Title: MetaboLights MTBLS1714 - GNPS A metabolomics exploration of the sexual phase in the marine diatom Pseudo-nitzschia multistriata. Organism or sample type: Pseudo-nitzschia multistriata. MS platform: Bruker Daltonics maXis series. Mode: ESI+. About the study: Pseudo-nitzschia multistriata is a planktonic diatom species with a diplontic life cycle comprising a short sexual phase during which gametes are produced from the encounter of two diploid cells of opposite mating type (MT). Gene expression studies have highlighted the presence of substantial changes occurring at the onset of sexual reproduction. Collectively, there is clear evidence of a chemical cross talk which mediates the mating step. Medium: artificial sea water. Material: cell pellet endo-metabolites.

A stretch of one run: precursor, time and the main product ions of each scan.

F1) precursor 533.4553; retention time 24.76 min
strong (>30%): 533.4541
medium (5-30%): 531.3870

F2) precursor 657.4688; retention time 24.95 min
strong (>30%): 590.4836 589.4805
medium (5-30%): 591.4891 90.9770

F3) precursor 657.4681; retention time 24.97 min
strong (>30%): 590.4844 589.4808
medium (5-30%): 591.4881 90.9768

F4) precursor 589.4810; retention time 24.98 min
strong (>30%): 589.4813
medium (5-30%): 589.4296

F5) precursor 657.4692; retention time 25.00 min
strong (>30%): 590.4847 589.4811
medium (5-30%): 591.4891 90.9770

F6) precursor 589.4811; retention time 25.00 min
strong (>30%): 589.4811
medium (5-30%): 589.4293

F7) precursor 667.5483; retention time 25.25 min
strong (>30%): 667.5480
weak (<5%): 665.5303

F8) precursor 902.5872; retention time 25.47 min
strong (>30%): 902.5859 623.2866 592.2632 591.2603 503.2444 476.2189 475.2125
medium (5-30%): 870.5607 869.5568 624.2899 531.2399 485.2341 477.2226 459.2180 457.2399 447.2190 444.2297 430.2142

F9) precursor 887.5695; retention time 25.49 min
strong (>30%): 887.5681
medium (5-30%): 533.2545 505.2231 473.2338 461.2319 460.2243 459.2180 447.2166 446.2081 445.2021 434.2448 433.2391 432.1920 431.1871
weak (<5%): 474.2392 462.2371 445.2382 433.2004

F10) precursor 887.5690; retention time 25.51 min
strong (>30%): 887.5682
medium (5-30%): 533.2557 505.2235 473.2334 461.2326 460.2250 459.2188 447.2174 446.2089 445.2025 434.2436 433.2390 431.1874
weak (<5%): 474.2397 462.2363 448.2225 432.1923 417.2066

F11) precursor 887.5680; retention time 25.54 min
strong (>30%): 887.5695
medium (5-30%): 533.2552 505.2250 473.2342 462.2368 461.2327 460.2253 459.2185 447.2177 446.2093 445.2026 434.2440 433.2395 431.1872
weak (<5%): 885.5524 474.2393 448.2209 432.1931

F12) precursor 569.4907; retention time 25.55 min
strong (>30%): 291.1936
medium (5-30%): 569.4910 292.1973 226.9520 90.9765

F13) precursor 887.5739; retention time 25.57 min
strong (>30%): 887.5692
medium (5-30%): 885.5544 533.2567 505.2242 474.2393 473.2343 462.2383 461.2330 460.2253 459.2183 447.2175 446.2087 445.2028 434.2437 433.2394 433.2012 432.1926 431.1882

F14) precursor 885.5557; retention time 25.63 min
strong (>30%): 885.5517 870.5667 533.2560 461.2326 460.2246 459.2181 447.2186 433.2390 431.1864
medium (5-30%): 883.6417 871.5687 609.2701 505.2222 476.2194 473.2342 446.2085 445.2023 432.1934

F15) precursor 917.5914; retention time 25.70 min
strong (>30%): 917.5800 886.5565 885.5533 639.2822 503.2450 491.2086 465.2292
medium (5-30%): 640.2852 607.2561 579.2604 504.2477 492.2127 488.2208 479.2449 466.2321 447.2184 421.2379 420.2315

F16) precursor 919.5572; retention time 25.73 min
strong (>30%): 917.5798 886.5562 885.5521 639.2815 503.2448 491.2083 465.2294
medium (5-30%): 887.5595 640.2853 607.2540 579.2611 521.2552 504.2477 492.2122 488.2208 479.2436 466.2325 420.2306

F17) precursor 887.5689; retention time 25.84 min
strong (>30%): 885.5547 576.2697 575.2667 473.2339 460.2250 459.2188
medium (5-30%): 887.5648 515.2451 505.2246 487.2497 474.2392 461.2332 447.2172 446.2092 445.2389 445.2030 433.2390 431.1873

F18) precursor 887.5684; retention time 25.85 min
strong (>30%): 885.5537 576.2692 575.2656 473.2344 460.2242 459.2190
medium (5-30%): 887.5632 869.5582 515.2451 505.2233 487.2498 474.2386 461.2328 447.2161 446.2094 445.2391 445.2024 431.1870

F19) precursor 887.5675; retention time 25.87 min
strong (>30%): 887.5628 885.5531 576.2692 575.2659 473.2339 460.2243 459.2185
medium (5-30%): 515.2446 505.2237 487.2498 474.2386 461.2318 447.2163 446.2085 445.2381 445.2025 433.2381 431.1873

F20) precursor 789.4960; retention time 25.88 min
strong (>30%): 789.4959
medium (5-30%): 505.2245 462.2377 461.2322 460.2256 459.2169 447.2182 446.2090 445.2026 434.2434 433.2392 432.1917 431.2241 431.1882 419.2227
weak (<5%): 533.2557 473.2343 418.2130

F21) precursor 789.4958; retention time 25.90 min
strong (>30%): 789.4947
medium (5-30%): 505.2225 461.2329 460.2251 459.2197 447.2163 446.2093 445.2025 434.2447 433.2388 431.1868
weak (<5%): 533.2548 473.2354 445.2397 432.2285 432.1920 418.2127 417.2074

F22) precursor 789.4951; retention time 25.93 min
strong (>30%): 789.4946
medium (5-30%): 533.2557 505.2242 473.2340 461.2326 460.2250 459.2189 447.2166 446.2087 445.2017 434.2429 433.2397 432.1921 431.1860 418.2143
weak (<5%): 474.2383 445.2371 417.2069

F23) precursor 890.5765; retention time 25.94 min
strong (>30%): 888.5663 576.2684 575.2654 460.2222 459.2184
medium (5-30%): 871.5652 870.5609 577.2726 516.2479 515.2443 488.2520 474.2372 473.2331 461.2277 446.2420 446.2061 445.2375 445.2004

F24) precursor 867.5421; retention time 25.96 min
strong (>30%): 867.5430 593.2764 533.2543 461.2321 460.2254
medium (5-30%): 594.2779 592.2690 534.2588 505.2248 462.2359 459.2177 447.2177 446.2088 445.2028 434.2431 433.2397 432.1927 431.1866

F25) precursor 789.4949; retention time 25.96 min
strong (>30%): 789.4955
medium (5-30%): 505.2256 461.2321 460.2251 459.2191 447.2169 446.2078 445.2025 433.2381 431.1851
weak (<5%): 434.2435 432.1929 418.2128 417.2070

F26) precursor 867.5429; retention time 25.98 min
strong (>30%): 867.5417 593.2756 533.2538 460.2246
medium (5-30%): 594.2781 592.2684 534.2585 505.2233 462.2358 461.2320 459.2179 447.2160 446.2083 445.2024 434.2438 433.2386 432.1898 431.1870

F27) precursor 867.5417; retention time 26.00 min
strong (>30%): 867.5411 593.2752 533.2548 460.2249
medium (5-30%): 594.2786 592.2679 534.2577 505.2238 462.2368 461.2326 459.2175 447.2174 446.2076 445.2022 434.2440 433.2381 432.1920 431.1869

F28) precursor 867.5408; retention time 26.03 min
strong (>30%): 867.5424 593.2758 533.2551 461.2322 460.2253
medium (5-30%): 594.2786 592.2682 534.2582 506.2270 505.2231 462.2357 459.2183 447.2166 446.2086 445.2031 433.2382 432.1934 431.1866

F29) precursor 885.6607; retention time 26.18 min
strong (>30%): 885.6572 533.2538 505.2241 473.2325 461.2331 460.2252 459.2182 447.2173 446.2093 445.2021 433.2394 431.1876
medium (5-30%): 474.2389 462.2377 434.2448 432.1932 431.2224 417.2081

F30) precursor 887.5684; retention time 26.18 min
strong (>30%): 887.5680
medium (5-30%): 885.6572 533.2540 505.2234 473.2330 462.2368 461.2325 460.2243 459.2183 447.2171 446.2092 445.2028 434.2429 433.2382 431.1868
weak (<5%): 885.5493 827.5442 593.2762
